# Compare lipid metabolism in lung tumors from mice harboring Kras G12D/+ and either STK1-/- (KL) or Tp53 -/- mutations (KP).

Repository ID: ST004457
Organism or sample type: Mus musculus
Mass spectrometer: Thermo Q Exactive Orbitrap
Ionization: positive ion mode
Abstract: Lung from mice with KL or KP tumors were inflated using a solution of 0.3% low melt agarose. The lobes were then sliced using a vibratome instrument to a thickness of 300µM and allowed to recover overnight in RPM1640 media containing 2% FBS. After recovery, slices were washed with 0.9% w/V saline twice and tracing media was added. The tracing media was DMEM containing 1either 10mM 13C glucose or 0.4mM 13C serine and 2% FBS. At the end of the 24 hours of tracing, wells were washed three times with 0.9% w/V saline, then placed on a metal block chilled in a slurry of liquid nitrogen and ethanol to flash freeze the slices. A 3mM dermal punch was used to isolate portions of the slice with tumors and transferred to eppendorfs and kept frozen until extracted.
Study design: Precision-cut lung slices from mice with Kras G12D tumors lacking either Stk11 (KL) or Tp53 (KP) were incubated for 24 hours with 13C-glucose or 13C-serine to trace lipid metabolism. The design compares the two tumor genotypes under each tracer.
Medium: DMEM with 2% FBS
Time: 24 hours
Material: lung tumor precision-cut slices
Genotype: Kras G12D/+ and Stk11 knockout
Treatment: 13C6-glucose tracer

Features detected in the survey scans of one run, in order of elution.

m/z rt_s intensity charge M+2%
953.837 875 1.5e6 - -
1011.914 875 1.3e6 - -
640.642 875 1.1e6 1 -
674.598 875 2.7e6 - -
678.551 875 1.6e6 - -
658.610 876 2.6e6 1 -
897.710 877 2.1e6 1 32
655.566 877 6.7e6 1 -
677.547 877 3.3e6 - -
675.601 877 1.2e6 - -
896.706 878 3.6e6 - -
861.773 878 2.1e6 - -
957.857 878 1.8e6 - -
946.787 879 4.3e6 1 -
920.753 879 3.3e6 1 -
666.603 879 2.8e6 - -
847.677 879 1.1e6 - -
918.744 879 2.1e6 - -
886.821 879 1.1e6 - -
860.770 880 3.3e6 - -
663.648 880 2.9e6 - -
853.747 880 1.7e6 - -
826.634 880 1.3e6 - -
923.721 880 1.1e6 1 -
551.539 880 9.9e5 1 -
622.577 881 1.3e6 1 -
573.487 881 1.3e6 1 -
920.709 881 6.8e6 1 -
662.644 881 5.5e6 - -
589.555 881 1.2e6 - -
870.694 882 1.0e7 1 17
833.790 882 9.9e6 - -
831.724 882 8.0e6 1 -
829.777 882 7.0e6 - -
876.783 882 4.5e6 1 -
644.634 882 4.2e6 1 16
863.780 882 3.7e6 1 20
840.814 882 3.2e6 - -
849.844 882 2.7e6 - -
843.824 882 2.1e6 - -
607.566 882 2.1e6 - -
1414.975 882 1.9e6 1 34
851.851 882 1.9e6 1 -
1397.948 882 1.2e6 1 66
843.685 882 1.1e6 - -
887.823 882 1.0e6 - -
837.804 882 1.1e7 1 -
852.744 882 2.8e6 - -
846.834 882 1.6e6 - -
1498.410 882 1.2e6 - -
1499.411 883 1.8e6 1 86
810.791 883 1.2e6 1 -
831.784 883 7.7e6 1 -
917.741 883 6.4e6 - -
841.817 883 3.4e6 1 -
850.848 883 1.3e6 - -
853.858 883 1.3e6 1 -
704.582 884 4.5e6 1 80
709.599 884 4.2e6 1 47
708.595 884 2.9e6 - -
847.837 884 2.6e6 1 -
552.497 884 2.3e6 - -
836.800 884 6.9e6 - -
830.780 884 4.8e6 - -
707.592 884 3.7e6 - -
821.663 884 3.3e6 - -
845.831 884 2.5e6 - -
878.790 884 1.1e6 1 -
916.738 885 1.1e7 - -
839.811 885 7.0e6 - -
549.487 885 1.7e6 1 -
929.777 885 1.6e6 - -
844.828 885 1.5e6 - -
707.541 885 1.9e6 1 -
945.693 885 1.4e6 1 -
827.710 886 3.0e6 1 -
834.794 886 6.8e6 - -
828.774 887 8.4e6 - -
822.667 887 2.2e6 1 -
922.716 887 1.3e6 - -
600.607 887 1.1e6 1 -
927.740 887 9.5e5 - -
890.724 888 4.6e6 1 -
962.892 888 2.2e6 - -
855.776 888 9.4e5 1 -
658.585 888 1.2e6 - -
676.660 889 6.9e6 1 34
693.625 889 1.7e6 1 -
680.582 889 6.3e6 1 60
684.595 889 6.0e6 - -
624.592 889 3.5e6 1 -
928.774 889 3.1e6 - -
695.632 889 1.9e6 - -
697.639 889 1.9e6 1 85
691.619 889 1.2e6 - -
866.778 889 1.1e6 - -
679.669 889 9.9e5 - -
680.673 889 9.9e5 1 -
683.592 890 8.0e6 - -
980.278 890 2.1e6 1 70
828.684 890 1.4e6 1 -
858.694 890 1.0e6 - -
840.728 891 1.7e6 - -
963.896 891 1.3e6 1 -
761.590 891 1.3e6 - -
620.634 891 1.1e6 1 -
696.635 891 1.0e6 - -
846.750 891 1.4e6 - -
551.539 891 1.2e6 1 -
971.708 892 1.1e6 - -
569.550 892 1.1e6 - -
922.785 892 1.1e7 1 28
961.889 892 3.0e6 - -
921.852 892 2.1e6 - -
929.790 892 1.8e6 - -
759.573 892 1.6e6 - -
927.873 892 1.0e6 - -
907.744 893 1.3e6 - -
804.684 893 9.9e5 - -
554.513 894 2.6e6 - -
919.846 894 2.2e6 - -
917.839 894 1.9e6 - -
930.794 894 1.2e6 - -
901.725 894 9.5e6 1 26
914.829 894 4.5e6 - -
733.608 894 1.4e6 - -
922.856 894 1.2e6 - -
951.811 895 4.6e6 1 30
1423.963 895 2.6e6 1 51
735.614 895 2.3e6 1 57
945.757 895 1.9e6 - -
1445.946 895 1.2e6 1 68
905.799 895 7.8e6 - -
948.801 895 5.0e6 1 -
915.833 895 4.2e6 1 -
1440.990 895 2.9e6 1 52
917.698 895 2.4e6 - -
871.678 895 2.3e6 - -
860.676 895 2.0e6 1 -
599.503 895 1.9e6 - -
941.800 895 1.9e6 1 -
573.487 895 1.8e6 1 -
692.619 895 1.7e6 - -
920.850 895 1.6e6 - -
734.611 895 1.4e6 - -
918.842 895 1.3e6 - -
730.597 895 1.1e6 1 76
938.792 895 1.0e6 - -
766.634 895 1.0e6 1 -
913.826 896 8.4e6 - -
674.607 896 5.7e6 1 11
958.880 896 3.0e6 1 -
908.747 896 9.6e5 1 77
830.699 896 3.7e6 1 20
642.657 896 2.1e6 1 48
798.695 896 1.2e6 1 -
906.802 897 6.5e6 - -
923.859 897 1.9e6 1 83
806.569 897 1.7e6 - -
652.690 897 1.1e6 1 -
928.739 897 9.8e5 - -
797.662 899 9.4e6 1 -
944.755 899 3.1e6 - -
872.681 899 1.7e6 - -
872.747 899 1.2e6 - -
745.608 899 1.1e6 1 48
756.552 899 1.0e6 - -
575.503 899 1.6e6 - -
547.471 899 1.5e6 1 -
822.718 899 1.4e6 1 -
913.795 899 1.1e6 1 -
519.440 900 9.2e5 - -
813.636 900 2.4e6 1 -
870.742 901 5.9e6 1 -
711.614 901 1.9e6 1 67
754.691 901 2.1e6 1 22
845.737 902 6.6e6 1 -
1447.300 902 1.8e6 1 56
865.713 902 1.5e6 - -
1555.375 902 1.3e6 1 -
709.607 902 1.2e6 1 -
664.661 903 1.0e6 - -
1425.318 903 9.3e5 1 68
1554.373 904 1.5e6 - -
658.670 904 1.1e7 1 79
652.700 904 8.0e6 1 -
678.737 904 7.3e6 - -
642.667 904 7.0e6 1 -
660.727 904 4.9e6 1 75
656.713 904 4.3e6 1 -
655.710 904 3.4e6 - -
709.692 904 2.4e6 1 -
684.758 904 2.2e6 - -
847.743 904 1.6e6 1 79
1322.352 904 1.5e6 1 65
1532.392 904 1.3e6 1 57
1309.312 904 1.1e6 1 -
644.674 905 9.7e6 1 -
640.660 905 8.3e6 1 -
674.724 905 6.3e6 1 107
680.744 905 5.7e6 1 62
654.706 905 4.8e6 - -
614.623 905 4.7e6 1 -
688.600 905 2.5e6 1 -
664.740 905 2.5e6 1 49
1312.322 905 1.8e6 1 -
1350.372 905 1.8e6 - -
1315.332 905 1.6e6 1 105
1330.290 905 1.3e6 1 51
1336.310 905 1.2e6 1 -
851.757 905 9.9e5 - -
647.684 906 6.2e6 - -
658.720 906 4.4e6 1 -
679.741 906 3.4e6 - -
1308.308 906 1.4e6 - -
676.639 906 1.4e6 1 84
1338.317 906 1.4e6 1 85
1334.304 906 9.8e5 1 -
1328.283 906 1.8e6 1 -
1314.329 906 1.6e6 - -
1311.318 906 9.9e5 - -
813.684 907 6.1e6 1 -
608.634 907 4.4e6 1 30
663.737 907 1.9e6 - -
648.629 907 1.8e6 - -
811.668 907 1.8e6 1 -
787.669 907 1.4e6 - -
1351.372 907 2.5e6 1 94
556.530 910 7.7e6 1 -
1471.961 910 1.1e6 1 43
658.649 910 1.0e7 1 21
566.559 910 2.4e6 1 18
1449.979 910 2.0e6 1 44
599.503 911 2.7e6 1 -
946.768 911 1.9e6 1 19
849.704 911 1.2e6 - -
1467.006 911 2.5e6 1 50
698.641 911 1.2e6 - -
830.663 912 8.6e6 1 21
583.566 912 7.4e6 1 -
565.555 912 6.0e6 - -
846.694 912 5.1e6 1 16
1040.770 912 2.1e6 1 29
873.693 912 1.6e6 1 -
598.577 912 1.0e6 1 -
620.634 912 1.9e6 1 -
718.634 912 1.6e6 1 -
871.747 913 9.3e5 - -
920.311 914 1.0e6 - -
937.668 914 1.0e6 - -
921.312 914 1.0e6 1 35
905.778 914 9.8e5 - -
902.799 915 9.4e6 - -
921.693 915 3.4e6 - -
674.608 915 2.3e6 1 -
869.792 916 1.4e6 1 -
922.697 917 2.3e6 - -
952.775 917 2.8e6 1 29
903.802 918 3.8e6 - -
645.613 918 1.3e6 1 48
642.603 918 6.9e6 1 11
610.575 918 1.7e6 1 41
647.558 918 1.6e6 1 -
981.864 918 1.2e6 1 -
903.742 918 1.2e6 - -
875.721 919 1.3e6 1 -
778.743 919 3.2e6 1 -
647.458 919 2.0e6 1 -
947.708 920 3.3e6 1 -
871.678 920 1.6e6 1 -
700.681 921 1.4e6 1 -
638.663 921 1.7e6 - -
786.414 921 1.2e6 1 -
661.599 922 9.4e6 1 72
659.594 922 6.6e6 1 -
656.582 922 5.3e6 1 61
605.548 922 4.5e6 - -
671.632 922 2.6e6 1 -
673.639 922 2.5e6 - -
669.625 922 2.1e6 1 -
667.619 922 1.4e6 - -
980.863 922 1.4e6 - -
893.799 922 1.3e6 - -
593.599 922 1.1e6 1 -
847.678 923 2.9e6 - -
954.848 923 2.7e6 - -
612.632 923 1.2e6 1 -
679.658 923 9.5e5 - -
683.672 923 9.2e5 - -
579.602 923 9.2e5 - -
614.639 923 9.2e5 - -
878.759 923 3.1e6 - -
699.677 923 2.4e6 - -
586.576 923 1.4e6 - -
609.582 923 1.3e6 1 -
577.595 923 1.1e6 - -
610.626 923 1.1e6 1 -
575.588 923 1.0e6 - -
790.694 923 1.0e6 1 -
677.651 923 9.2e5 - -
606.551 924 1.9e6 - -
595.606 924 1.0e6 - -
986.911 924 1.2e6 - -
828.744 925 2.3e6 1 -
664.660 925 2.1e6 1 -
848.682 925 1.8e6 - -
879.763 926 1.9e6 - -
892.795 926 1.7e6 - -
681.578 926 1.4e6 - -
646.649 926 1.3e6 1 -
971.709 926 1.1e6 1 -
686.682 928 9.2e5 1 98
682.760 928 1.1e7 1 75
674.641 928 4.4e6 1 36
686.773 928 4.0e6 1 44
680.662 928 1.6e6 - -
839.653 928 1.5e6 1 -
1443.006 928 1.5e6 - -
668.619 928 1.3e6 - -
1326.386 928 1.1e6 1 55
690.695 928 1.1e6 - -
692.702 928 9.8e5 1 -
648.696 928 9.3e5 - -
640.669 929 1.3e6 - -
573.487 930 1.2e6 - -
761.630 930 1.7e6 1 90
756.613 931 1.6e6 1 -
759.623 931 1.3e6 - -
1444.010 931 1.2e6 - -
896.752 931 4.9e6 1 -
1425.980 931 1.4e6 1 -
760.627 931 1.2e6 - -
913.667 933 1.9e6 1 -
825.684 933 9.6e5 - -
897.693 933 6.5e6 1 -
946.725 933 1.8e6 1 19
780.707 934 4.7e6 1 -
693.636 934 3.8e6 - -
609.581 934 1.8e6 1 21
678.675 934 6.1e6 1 36
952.815 934 3.4e6 - -
626.608 934 2.9e6 - -
906.839 934 2.7e6 - -
684.604 934 1.7e6 - -
845.748 934 1.3e6 1 42
684.695 934 1.2e6 1 72
936.832 934 1.1e6 - -
980.767 934 1.0e6 - -
691.628 934 9.4e5 - -
948.801 935 5.8e6 1 26
977.817 935 4.6e6 - -
688.618 935 3.3e6 - -
682.689 935 1.2e6 - -
701.661 935 1.1e6 1 58
580.529 935 9.4e5 1 -
694.729 935 9.3e5 - -
692.633 935 7.2e6 - -
699.654 935 1.2e6 - -
904.832 936 1.1e7 1 -
689.621 936 5.8e6 1 -
685.607 936 4.5e6 1 -
682.597 936 2.6e6 1 -
904.774 936 1.9e6 - -
955.851 936 1.8e6 1 85
687.614 936 6.8e6 - -
951.811 936 5.5e6 - -
896.709 936 3.0e6 - -
882.742 936 2.7e6 - -
1054.296 936 2.3e6 - -
953.818 936 1.8e6 1 -
591.571 936 1.4e6 - -
743.652 936 1.2e6 - -
627.611 936 1.2e6 1 -
884.807 937 7.8e6 - -
972.801 937 6.9e6 1 38
1055.297 937 2.5e6 1 49
697.647 937 1.3e6 - -
854.724 937 4.5e6 1 -
978.821 937 2.1e6 - -
934.823 937 1.2e6 - -
646.649 938 8.7e6 1 17
883.806 938 4.4e6 - -
897.712 938 1.4e6 - -
822.736 938 9.6e5 - -
885.811 938 7.0e6 - -
890.830 938 1.4e6 - -
917.802 938 9.7e5 - -
877.725 939 8.9e6 - -
879.792 939 5.0e6 1 -
728.633 939 2.2e6 1 -
888.822 939 2.2e6 - -
922.727 939 2.0e6 - -
929.747 939 1.9e6 - -
1000.814 939 2.0e6 - -
622.649 940 2.2e6 1 26
932.756 940 1.5e6 1 -
905.791 940 1.4e6 1 -
997.805 940 4.0e6 - -
882.803 940 3.8e6 - -
700.623 940 1.2e6 1 -
